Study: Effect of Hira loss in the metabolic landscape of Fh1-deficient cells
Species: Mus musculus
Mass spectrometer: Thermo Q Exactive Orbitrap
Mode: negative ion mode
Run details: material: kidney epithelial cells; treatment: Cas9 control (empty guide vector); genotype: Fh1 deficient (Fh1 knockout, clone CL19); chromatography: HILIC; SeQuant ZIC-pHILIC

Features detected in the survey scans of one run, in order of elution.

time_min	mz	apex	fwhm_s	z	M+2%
12.62	454.977	2.5e5	8	-	-
12.62	198.894	1.5e5	59	-	-
12.62	500.974	1.4e5	13	-	-
12.62	125.900	1.3e5	8	-	-
12.62	358.949	8.4e4	7	-	-
12.64	356.990	6.0e5	10	1	-
12.64	80.965	3.1e5	97	-	-
12.64	373.101	3.0e5	8	-	-
12.64	105.936	2.7e5	378	-	-
12.68	149.009	1.3e5	16	-	-
12.68	118.999	9.5e4	14	-	-
12.68	154.975	6.9e4	9	-	-
12.70	440.133	1.6e5	10	1	-
12.72	282.963	2.6e5	9	-	-
12.72	219.563	2.4e5	8	2	-
12.72	603.967	2.1e5	19	-	-
12.72	125.900	1.1e5	16	-	-
12.72	284.911	1.1e5	8	-	-
12.72	325.001	7.6e4	12	-	-
12.74	282.954	9.4e5	9	-	-
12.74	527.958	2.4e5	26	1	-
12.74	96.962	1.2e5	14	-	-
12.74	263.476	1.0e5	26	-	-
12.76	205.036	1.3e5	12	-	-
12.76	166.975	8.6e4	10	-	-
12.77	99.056	7.2e4	107	-	-
12.79	303.084	2.2e5	8	-	-
12.79	401.051	1.5e5	8	-	-
12.79	742.070	9.5e4	12	-	-
12.79	196.941	6.9e4	65	-	-
12.81	150.971	8.0e4	13	-	-
12.81	255.913	6.7e4	22	-	-
12.83	87.009	4.0e5	16	-	-
12.83	96.977	1.1e5	15	-	-
12.83	352.891	8.8e4	29	-	-
12.85	115.040	3.5e5	287	-	-
12.87	200.987	1.3e5	63	-	-
12.89	184.959	2.7e5	9	-	-
12.89	148.041	1.0e5	267	-	-
12.89	182.997	8.9e4	11	-	-
12.91	611.146	3.4e5	11	1	12
12.91	305.069	2.8e5	9	-	-
12.91	219.186	8.0e4	11	-	-
12.91	225.008	7.8e4	8	-	-
12.95	218.013	3.0e5	9	-	-
12.95	402.012	1.9e5	18	-	-
12.95	179.885	8.3e4	15	-	-
12.95	120.013	8.0e4	7	-	-
12.97	98.967	1.7e5	97	-	-
12.97	333.992	1.6e5	8	-	-
12.97	96.973	1.3e5	21	-	-
12.97	334.001	1.2e5	9	-	-
12.97	148.992	8.2e4	8	-	-
12.97	93.019	7.9e4	19	-	-
12.97	355.983	7.2e4	7	-	-
12.97	305.571	6.7e4	19	-	-
12.99	129.033	3.2e5	31	-	-
12.99	289.068	2.3e5	7	-	-
12.99	387.035	1.3e5	11	-	-
12.99	122.033	7.9e4	257	-	-
12.99	228.922	7.2e4	12	-	-
13.01	88.988	8.0e5	23	-	-
13.01	186.965	9.4e4	8	-	-
13.01	271.058	6.7e4	6	-	-
13.03	588.076	3.0e5	9	1	-
13.03	532.843	7.8e4	42	-	-
13.05	243.018	1.1e5	7	-	-
13.05	454.840	9.2e4	23	-	-
13.09	135.057	7.1e4	16	-	-
13.11	294.863	1.0e5	22	-	-
13.11	275.089	9.1e4	8	-	-
13.11	234.959	6.7e4	26	-	-
13.11	183.083	6.7e4	48	-	-
13.13	371.539	4.6e5	9	2	-
13.13	153.067	3.6e5	12	-	-
13.13	236.894	1.7e5	23	-	-
13.13	292.915	1.3e5	16	-	-
13.13	332.882	1.1e5	27	-	-
13.13	256.901	7.8e4	15	-	-
13.14	98.956	8.2e5	14	-	-
13.14	196.886	6.5e5	23	-	-
13.14	195.927	4.8e5	9	-	-
13.14	744.086	2.4e5	8	1	-
13.14	216.919	1.4e5	9	-	-
13.14	98.964	1.4e5	16	-	-
13.14	314.897	1.3e5	10	-	-
13.14	236.975	1.3e5	23	-	-
13.14	216.910	1.3e5	7	-	-
13.14	308.049	1.1e5	8	-	-
13.14	353.005	9.9e4	7	-	-
13.14	88.004	8.9e4	240	-	-
13.14	118.942	7.2e4	6	-	-
13.14	79.956	6.8e4	9	-	-
13.16	129.092	9.0e5	44	-	-
13.16	176.917	4.9e5	9	-	-
13.16	97.960	1.5e5	16	-	-
13.16	334.871	1.0e5	14	-	-
13.16	175.937	1.0e5	22	-	-
13.18	272.915	3.0e5	22	-	-
13.18	314.871	1.2e5	33	-	-
13.20	261.073	7.5e5	8	1	-
13.20	176.927	7.5e5	8	-	-
13.20	252.915	2.7e5	33	-	-
13.20	266.901	1.8e5	7	-	-
13.20	197.886	8.2e4	23	-	-
13.20	244.953	6.6e4	8	-	-
13.22	306.990	8.6e4	9	-	-
13.24	129.020	8.6e5	9	1	-
13.24	85.029	4.0e5	9	-	-
13.24	247.058	3.6e5	8	-	-
13.24	270.926	1.5e5	26	-	-
13.24	229.047	1.0e5	8	-	-
13.26	125.900	1.1e5	33	-	-
13.26	350.892	9.4e4	29	-	-
13.28	244.998	9.1e4	9	-	-
13.28	352.959	8.9e4	8	-	-
13.28	330.893	7.0e4	62	-	-
13.28	254.992	6.6e4	6	-	-
13.36	168.981	7.7e5	9	-	-
13.36	282.954	5.7e5	41	-	-
13.38	125.900	1.1e5	15	-	-
13.38	454.840	8.7e4	39	-	-
13.38	187.025	6.6e4	13	-	-
13.40	196.951	6.6e4	41	-	-
13.42	293.046	8.9e4	8	-	-
13.44	270.739	8.2e4	28	-	-
13.46	184.977	8.4e4	8	-	-
13.48	343.068	1.5e5	95	-	-
13.48	290.968	1.1e5	9	-	-
13.49	219.167	8.7e4	11	-	-
13.51	442.018	1.7e5	19	-	-
13.51	604.071	1.6e5	9	-	-
13.51	189.041	1.4e5	13	-	-
13.51	158.926	7.4e4	62	-	-
13.53	75.009	3.8e5	459	-	-
13.53	406.035	9.6e4	55	-	-
13.55	483.966	1.3e5	23	-	-
13.59	129.092	8.9e5	63	-	-
13.59	175.025	1.0e5	21	-	-
13.61	96.973	7.9e4	18	-	-
13.63	236.984	2.0e5	76	-	-
13.63	172.993	1.2e5	179	-	-
13.63	135.945	7.7e4	53	-	-
13.65	195.992	9.4e4	35	-	-
13.65	172.001	9.3e4	181	-	-
13.69	189.004	1.2e5	18	-	-
13.71	334.880	8.5e5	55	1	-
13.71	394.847	2.8e5	67	-	-
13.71	125.900	9.0e4	14	-	-
13.71	234.969	7.2e4	73	-	-
13.79	352.891	1.3e5	53	-	-
13.79	116.983	1.3e5	43	-	-
13.79	255.913	1.3e5	66	-	-
13.79	363.126	1.2e5	49	-	-
13.79	282.963	1.1e5	46	-	-
13.79	434.865	9.8e4	103	-	-
13.79	356.862	7.0e4	39	-	-
13.81	117.056	7.4e4	69	-	-
13.81	252.019	7.3e4	34	-	-
13.83	125.900	9.0e4	9	-	-
13.83	161.009	6.8e4	15	-	-
13.85	136.992	5.8e5	181	-	-
13.88	184.986	7.0e5	81	-	-
13.88	73.029	4.5e5	138	-	-
13.88	462.068	2.7e5	9	1	-
13.90	138.020	7.7e5	163	-	-
13.90	230.530	5.0e5	9	2	-
13.90	520.066	1.1e5	7	-	-
13.92	210.540	5.4e5	7	2	-
13.92	205.036	2.2e5	14	-	-
13.92	198.894	1.6e5	81	-	-
13.92	202.943	1.4e5	42	-	-
13.92	219.165	9.3e4	79	-	-
13.92	279.981	8.7e4	9	-	-
13.92	444.070	8.6e4	9	-	-
13.94	197.895	6.6e5	82	-	-
13.94	178.885	5.8e5	80	-	-
13.94	194.901	2.6e5	84	-	-
13.94	173.009	2.6e5	145	-	-
13.94	125.900	7.5e4	6	-	-
13.94	126.056	6.8e4	252	-	-
14.00	248.024	1.3e5	14	-	-
14.00	170.943	1.1e5	9	-	-
14.02	481.978	1.5e5	42	-	-
14.02	196.905	8.6e4	20	-	-
14.02	198.899	8.0e4	84	-	-
14.02	204.034	7.5e4	15	-	-
14.06	98.967	1.4e5	7	-	-
14.08	78.959	9.3e5	9	-	-
14.10	219.165	8.5e4	28	-	-
14.10	229.954	6.9e4	46	-	-
14.12	354.839	1.5e5	70	-	-
14.12	144.759	1.1e5	9	-	-
14.12	311.169	7.0e4	177	-	-
14.16	601.010	7.3e4	8	-	-
14.18	179.885	7.1e4	48	-	-
14.20	194.083	8.3e4	67	-	-
14.24	332.891	1.3e5	27	-	-
14.26	78.959	8.8e5	14	-	-
14.26	392.858	1.3e5	68	-	-
14.26	125.900	1.1e5	22	-	-
14.26	315.880	9.5e4	27	-	-
14.26	276.870	8.9e4	50	-	-
14.27	314.962	1.2e5	64	-	-
14.29	236.903	4.5e5	78	-	-
14.29	87.009	3.9e5	85	-	-
14.29	256.911	8.8e4	77	-	-
14.31	314.881	8.8e5	73	-	-
14.31	316.877	8.3e4	23	-	-
14.37	78.959	8.7e5	53	-	-
14.37	272.924	8.1e4	42	-	-
14.37	267.019	7.2e4	9	-	-
14.39	352.850	3.1e5	51	1	-
14.39	374.847	1.7e5	29	-	-
14.39	348.903	1.4e5	89	-	-
14.39	125.900	9.3e4	13	-	-
14.41	99.009	1.0e5	92	-	-
14.45	275.873	2.5e5	49	-	-
14.47	428.017	7.8e4	81	-	-
14.47	350.901	7.3e4	42	-	-
14.49	87.009	3.8e5	7	-	-
14.51	226.030	4.0e5	8	2	-
14.51	453.068	2.8e5	9	1	-
14.51	265.149	2.4e5	178	-	-
14.51	130.051	1.9e5	272	-	-
14.51	219.186	9.2e4	27	-	-
14.51	254.921	6.8e4	19	-	-
14.53	129.033	3.2e5	210	-	-
14.53	125.900	1.0e5	23	-	-
14.55	178.894	8.4e4	78	-	-
14.55	219.165	7.9e4	14	-	-
14.57	174.989	3.2e5	8	-	-
14.57	80.965	2.9e5	54	-	-
14.57	296.870	1.1e5	66	-	-
14.57	176.896	9.5e4	82	-	-
14.57	191.011	7.3e4	40	-	-
14.63	111.009	6.5e5	49	-	-
14.66	267.019	1.6e5	11	-	-
14.66	365.067	7.5e4	7	-	-
14.68	191.029	9.1e4	19	-	-
14.68	252.019	7.1e4	39	-	-
14.70	87.009	4.2e5	15	-	-
14.70	117.929	1.6e5	135	-	-
14.70	351.051	1.3e5	7	-	-
14.70	336.888	1.2e5	133	-	-
14.72	111.009	7.4e5	13	-	-
14.72	273.884	1.6e5	95	-	-
14.72	118.918	1.3e5	125	-	-
14.72	265.058	8.5e4	15	-	-
14.72	149.010	7.0e4	181	-	-
14.74	358.901	4.7e5	14	-	-
14.74	274.881	7.2e4	75	-	-
14.74	521.984	6.9e4	64	-	-
14.76	191.011	1.0e5	15	-	-
14.76	210.992	9.9e4	11	-	-
14.78	234.992	9.6e5	9	1	-
14.78	102.986	3.4e5	9	-	-
14.78	146.976	8.7e4	7	-	-
14.80	195.906	7.4e5	126	-	-
14.80	237.008	3.4e5	8	-	-
14.80	209.009	2.3e5	11	-	-
14.80	219.187	8.0e4	20	-	-
14.80	111.045	7.1e4	71	-	-
14.82	155.035	1.2e5	14	-	-
14.84	253.003	1.1e5	9	-	-
14.86	198.954	8.9e4	236	-	-
14.86	219.165	8.2e4	20	-	-
14.88	272.884	6.8e5	125	-	-
14.88	338.989	2.9e5	91	-	-
14.92	196.903	2.4e5	89	-	-
14.92	408.880	1.8e5	69	-	-
14.92	372.859	9.8e4	19	-	-
14.94	191.012	9.7e4	20	-	-
14.94	125.900	8.5e4	8	-	-
14.96	282.099	1.0e5	119	-	-
14.96	196.910	7.2e4	69	-	-
15.00	174.102	6.6e4	13	-	-
15.02	271.082	1.5e5	16	-	-
15.02	125.900	9.1e4	19	-	-
15.02	195.087	8.4e4	19	-	-
15.03	131.083	4.1e5	14	-	-
15.03	293.064	1.2e5	11	-	-
15.05	111.009	8.4e5	16	-	-
15.07	191.029	9.7e4	8	-	-
15.09	241.003	1.8e5	11	-	-
15.13	80.965	2.7e5	13	-	-
15.15	114.933	1.6e5	8	-	-
15.15	268.998	8.5e4	12	-	-
15.17	87.045	8.9e5	49	-	-
15.17	87.009	4.4e5	26	-	-
15.19	111.009	8.1e5	5	-	-
15.21	143.916	1.4e5	130	-	-
15.21	294.881	1.1e5	83	-	-
15.21	219.186	8.4e4	25	-	-
15.21	201.041	7.3e4	126	-	-
15.21	156.949	6.9e4	180	-	-
15.23	390.869	1.7e5	83	-	-
15.23	191.029	9.5e4	15	-	-
15.25	372.972	9.3e4	90	-	-
15.25	93.019	7.7e4	211	-	-
15.27	111.009	8.0e5	6	-	-
15.27	192.912	2.6e5	129	-	-
15.27	98.967	1.6e5	157	-	-
15.27	350.862	9.7e4	101	-	-
15.29	253.924	1.9e5	88	-	-
15.29	294.994	1.8e5	107	-	-
15.29	176.944	8.5e4	105	-	-
15.31	191.011	9.8e4	16	-	-
15.31	219.165	7.8e4	22	-	-
15.33	80.965	2.6e5	26	-	-
15.35	152.987	4.4e5	9	-	-
15.37	116.035	1.3e5	276	-	-
15.37	140.036	1.2e5	276	-	-
15.37	105.019	1.2e5	281	-	-
15.37	191.029	9.6e4	9	-	-
15.37	219.187	8.7e4	14	-	-
15.39	313.891	1.2e5	84	-	-
15.39	140.011	1.1e5	166	-	-
15.41	332.899	7.3e4	60	-	-
15.42	254.982	1.5e5	11	-	-
15.44	330.902	6.5e5	96	-	-
15.44	96.960	4.6e5	11	-	-
15.44	78.919	3.6e5	65	-	-
15.44	235.914	1.2e5	71	-	-
15.44	254.921	1.1e5	84	-	-
15.44	155.002	1.1e5	104	-	-
15.44	461.161	8.5e4	177	-	-
15.44	212.971	8.1e4	7	-	-
15.48	111.009	8.6e5	43	-	-
15.48	312.973	2.2e5	82	-	-
15.48	390.951	1.3e5	69	-	-
15.50	426.891	1.1e5	78	-	-
15.50	226.987	8.1e4	15	-	-
15.52	193.024	2.7e5	110	-	-
15.52	348.913	2.6e5	82	1	-
15.52	331.902	1.3e5	82	-	-
15.52	175.947	1.2e5	106	-	-
15.52	270.935	9.5e4	44	-	-
15.52	125.900	7.6e4	22	-	-
15.56	129.092	9.0e5	50	-	-
15.56	87.009	3.9e5	14	-	-
15.58	222.992	1.6e5	9	-	-
15.58	286.014	1.1e5	83	-	-
15.60	141.003	1.3e5	171	-	-
15.60	236.911	7.4e4	83	-	-
15.62	80.917	4.5e5	74	-	-
15.64	312.892	7.8e5	95	-	-
15.64	147.030	4.6e5	15	-	-
15.64	314.889	8.5e4	68	-	-
15.66	95.976	6.8e4	88	-	-
15.72	254.982	2.2e5	9	-	-
15.74	252.885	5.9e5	85	-	-
15.74	78.919	4.1e5	19	-	-
15.74	238.911	7.6e4	84	-	-
15.76	80.917	4.6e5	14	-	-
15.76	126.905	7.6e4	48	-	-
15.78	85.029	3.4e5	23	-	-
15.80	194.119	6.9e4	53	-	-
15.81	78.959	4.6e5	18	-	-
15.81	229.072	1.6e5	125	-	-
15.85	215.057	2.9e5	162	-	-
15.85	172.026	1.3e5	144	-	-
15.87	254.104	8.5e4	54	-	-
15.87	212.971	6.6e4	21	-	-
15.89	87.045	9.2e5	86	1	-
15.89	125.900	8.6e4	23	-	-
15.91	250.003	8.3e4	11	-	-
15.91	141.075	7.5e4	57	-	-
15.93	332.860	1.7e5	84	-	-
15.93	269.104	9.1e4	107	-	-
15.95	254.883	6.5e5	98	-	-
15.95	240.088	9.8e4	121	-	-
15.95	102.020	6.8e4	59	-	-
15.97	296.114	8.8e4	103	-	-
15.97	310.130	7.0e4	46	-	-
15.97	114.934	6.9e4	42	-	-
15.99	330.862	1.6e5	78	-	-
16.01	90.971	1.8e5	240	-	-
16.01	243.088	1.3e5	110	-	-
16.01	125.900	9.4e4	8	-	-
16.03	80.917	5.1e5	23	-	-
16.03	184.062	3.3e5	122	-	-
16.05	78.919	4.5e5	26	-	-
16.05	87.009	3.8e5	11	-	-
16.05	80.965	2.5e5	59	-	-
16.09	129.092	8.4e5	5	-	-
16.09	100.040	1.4e5	374	-	-
16.09	260.874	9.3e4	12	-	-
16.11	175.061	6.7e4	49	-	-
16.13	190.036	6.9e4	48	-	-
16.15	255.882	7.3e4	64	-	-
16.17	94.993	3.6e5	88	-	-
16.17	191.011	1.1e5	27	-	-
16.19	85.029	3.1e5	49	-	-
16.19	158.926	2.3e5	12	-	-
16.21	111.009	7.7e5	12	-	-
16.21	147.030	6.0e5	52	-	-
16.21	340.841	1.4e5	12	-	-
16.21	241.072	1.1e5	157	-	-
16.21	438.818	9.4e4	12	-	-
